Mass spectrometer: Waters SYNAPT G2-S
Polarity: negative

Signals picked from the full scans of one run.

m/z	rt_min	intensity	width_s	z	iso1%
415.269	9.18	4.4e2	15	-	-
271.228	9.20	1.0e3	3	-	-
429.283	9.20	4.9e2	10	-	-
433.186	9.23	4.1e2	22	-	-
129.978	9.25	3.0e2	9	-	-
339.126	9.30	8.3e2	6	-	-
180.973	9.32	4.3e2	62	-	-
118.925	9.34	6.2e2	15	-	-
285.116	9.34	5.6e2	19	-	-
194.906	9.37	8.2e2	40	-	-
299.258	9.38	2.1e3	8	-	-
327.253	9.38	1.1e3	8	-	-
102.957	9.38	4.6e2	15	-	-
274.884	9.38	4.2e2	23	-	-
271.227	9.40	3.7e3	3	1	29
384.933	9.40	3.3e2	23	-	-
327.125	9.42	1.2e4	3	1	24
193.087	9.42	8.3e2	56	-	-
435.309	9.42	8.3e2	3	-	-
427.175	9.43	5.9e2	6	-	-
300.262	9.43	4.8e2	9	-	-
311.165	9.47	3.0e2	9	-	-
297.243	9.49	8.6e2	4	-	-
316.947	9.49	7.0e2	34	-	-
157.012	9.49	5.5e2	31	-	-
342.871	9.49	3.9e2	8	-	-
358.845	9.49	3.0e2	52	-	-
248.960	9.52	1.1e3	47	-	-
432.192	9.52	4.1e2	11	-	-
233.972	9.52	3.4e2	12	-	-
400.906	9.52	3.2e2	57	-	-
353.141	9.55	1.2e4	5	1	27
253.216	9.55	2.4e3	4	1	18
380.269	9.55	3.3e2	23	-	-
238.931	9.57	4.3e2	28	-	-
321.209	9.58	4.0e2	18	-	-
681.524	9.58	3.4e2	26	1	50
599.375	9.58	3.1e2	12	-	-
341.141	9.60	4.6e3	4	1	23
379.156	9.60	1.8e3	5	-	-
